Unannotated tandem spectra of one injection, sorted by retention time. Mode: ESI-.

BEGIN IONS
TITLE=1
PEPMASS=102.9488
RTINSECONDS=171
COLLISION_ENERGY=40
44.9983 38
46.5037 20
50.5957 21
52.4407 21
54.0859 21
56.6861 26
58.9589 100
62.8539 23
66.4711 22
76.7248 23
END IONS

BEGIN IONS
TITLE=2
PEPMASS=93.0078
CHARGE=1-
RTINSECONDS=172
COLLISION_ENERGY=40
43.9335 4
44.9982 79
47.0025 100
48.0027 4
65.0146 10
66.0100 6
END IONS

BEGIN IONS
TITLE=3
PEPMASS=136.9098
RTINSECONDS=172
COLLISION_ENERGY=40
90.9043 14
92.9200 100
93.0347 13
104.9770 3
136.9092 7
END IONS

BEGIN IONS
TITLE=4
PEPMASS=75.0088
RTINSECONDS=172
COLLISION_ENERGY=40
45.5183 5
51.2248 5
75.0087 100
END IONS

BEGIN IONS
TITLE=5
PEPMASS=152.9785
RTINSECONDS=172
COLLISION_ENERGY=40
44.9983 15
45.0412 5
50.9956 5
64.9458 5
64.9990 31
108.9887 100
111.9090 5
138.9617 5
152.9787 44
END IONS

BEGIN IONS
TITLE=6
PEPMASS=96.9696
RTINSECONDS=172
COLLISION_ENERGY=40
78.9591 100
79.2749 3
96.9699 72
END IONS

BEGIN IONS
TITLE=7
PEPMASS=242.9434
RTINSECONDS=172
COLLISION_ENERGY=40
87.9210 4
118.9663 6
139.9262 3
146.9617 27
152.9051 5
174.9560 29
196.8950 4
202.0789 100
203.0825 13
END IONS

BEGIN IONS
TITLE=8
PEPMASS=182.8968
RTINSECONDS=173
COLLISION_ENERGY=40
68.9958 70
94.9173 1
112.9647 1
112.9856 100
132.9921 3
END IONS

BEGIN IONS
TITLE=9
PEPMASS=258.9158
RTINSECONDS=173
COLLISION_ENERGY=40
51.9805 3
58.9591 10
102.9488 62
112.9862 5
124.9655 4
140.9614 10
146.9386 56
156.9553 7
168.9561 8
170.0679 3
174.9539 3
184.9510 20
190.9285 19
191.0560 4
202.0789 100
203.0830 14
212.9458 28
227.0505 9
227.0750 4
230.9563 18
END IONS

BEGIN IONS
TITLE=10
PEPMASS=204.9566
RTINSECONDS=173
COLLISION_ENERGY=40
140.9407 8
158.9512 87
160.9678 4
202.0789 100
203.0833 12
204.9573 7
END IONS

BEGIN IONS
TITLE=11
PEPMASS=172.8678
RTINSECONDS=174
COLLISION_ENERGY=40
128.8781 100
161.9493 3
172.8682 7
END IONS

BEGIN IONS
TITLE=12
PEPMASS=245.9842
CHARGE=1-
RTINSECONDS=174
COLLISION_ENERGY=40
61.8676 2
61.9884 100
62.4289 2
66.8660 2
73.5309 2
120.3173 2
174.3222 3
202.0786 63
203.0825 10
END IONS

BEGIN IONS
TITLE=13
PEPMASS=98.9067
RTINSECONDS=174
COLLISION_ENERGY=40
55.0190 5
59.5936 3
81.2684 3
98.9069 100
END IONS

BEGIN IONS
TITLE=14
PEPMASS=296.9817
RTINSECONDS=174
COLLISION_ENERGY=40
68.9957 39
110.1016 3
112.9857 73
202.0788 100
202.1029 4
203.0830 16
247.7621 3
END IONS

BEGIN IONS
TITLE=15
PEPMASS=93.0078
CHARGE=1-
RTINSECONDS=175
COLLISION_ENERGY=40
44.9982 79
47.0025 100
63.0543 3
65.0148 10
66.0099 8
72.0866 4
END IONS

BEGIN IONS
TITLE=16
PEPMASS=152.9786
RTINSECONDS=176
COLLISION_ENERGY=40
42.9299 3
44.9982 22
54.9924 3
64.9989 41
108.9888 100
147.8117 3
152.9788 52
END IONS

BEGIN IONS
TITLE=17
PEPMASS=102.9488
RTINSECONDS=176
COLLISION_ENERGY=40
58.9589 100
END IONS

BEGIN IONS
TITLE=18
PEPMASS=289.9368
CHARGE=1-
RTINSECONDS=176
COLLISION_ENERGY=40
85.9991 3
127.9569 5
129.9725 9
145.9670 8
155.9518 22
158.9351 3
161.9630 3
199.9417 19
202.0789 100
203.0808 13
289.9353 3
END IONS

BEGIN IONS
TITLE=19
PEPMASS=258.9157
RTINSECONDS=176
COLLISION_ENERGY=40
58.9590 9
102.9487 62
112.9859 7
124.9659 4
129.1465 4
140.9615 13
146.9387 47
156.9567 10
168.9574 11
184.9514 24
190.9285 20
191.0566 7
202.0789 100
203.0820 20
212.9468 35
230.9557 23
END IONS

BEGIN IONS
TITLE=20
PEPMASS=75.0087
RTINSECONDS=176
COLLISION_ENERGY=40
41.9198 4
43.6001 4
47.0944 4
53.1551 4
75.0088 100
END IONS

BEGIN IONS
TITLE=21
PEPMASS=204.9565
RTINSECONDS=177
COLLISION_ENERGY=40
81.9353 2
158.9513 100
184.9499 3
202.0788 68
203.0833 9
204.9569 10
END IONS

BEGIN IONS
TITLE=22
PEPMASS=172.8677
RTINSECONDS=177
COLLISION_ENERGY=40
42.9470 2
128.8782 100
172.8680 3
END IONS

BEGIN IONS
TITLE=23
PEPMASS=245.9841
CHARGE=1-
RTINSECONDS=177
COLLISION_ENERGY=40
54.0183 2
61.9884 100
202.0789 54
202.1027 2
203.0826 10
227.0501 2
END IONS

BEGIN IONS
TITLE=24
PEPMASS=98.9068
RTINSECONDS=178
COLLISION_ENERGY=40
66.9594 3
69.8248 3
69.8436 3
98.9068 100
END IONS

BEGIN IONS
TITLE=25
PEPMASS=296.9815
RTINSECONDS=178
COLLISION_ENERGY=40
68.9958 53
112.9856 93
132.1176 3
202.0789 100
203.0832 16
208.8408 5
END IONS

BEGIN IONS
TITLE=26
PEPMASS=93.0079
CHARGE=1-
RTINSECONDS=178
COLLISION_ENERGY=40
44.9982 77
46.0016 5
47.0025 100
65.0145 8
66.0098 7
END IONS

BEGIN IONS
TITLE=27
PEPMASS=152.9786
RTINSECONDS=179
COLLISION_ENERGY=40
40.0692 4
44.9983 20
64.9988 37
74.8947 5
77.8721 5
78.9595 5
108.9887 100
152.9786 62
END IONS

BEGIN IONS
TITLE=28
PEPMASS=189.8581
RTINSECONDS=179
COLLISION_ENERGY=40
61.9885 14
143.8652 100
145.8992 5
161.8758 17
161.8932 4
189.8580 18
END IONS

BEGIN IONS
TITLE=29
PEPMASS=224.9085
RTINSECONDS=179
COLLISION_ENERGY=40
61.9884 13
104.9280 42
126.9054 5
180.9196 10
196.9241 3
202.0787 100
203.0825 14
END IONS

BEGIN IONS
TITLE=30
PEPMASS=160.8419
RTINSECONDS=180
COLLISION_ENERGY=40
145.0274 4
160.8422 100
END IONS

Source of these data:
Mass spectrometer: Thermo Orbitrap Exploris 240
Study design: Gastrolobium bilobum plants were studied to find the biosynthetic pathway leading to fluoroacetate. Plants were grown with or without sodium fluoride or fed 13C-labelled precursors, and different tissues were extracted and analysed by untargeted HILIC LC-MS.
Run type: pooled QC
Sample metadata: tissue factor: Pooled Sample; material: Plant; chromatography: HILIC; Acquity BEH (50 mm length × 2.1 mm i.d. 1.7 µm particle size); treatment factor: No Treatment
Project: Untargeted analysis of Gastrolobium bilobum
Repository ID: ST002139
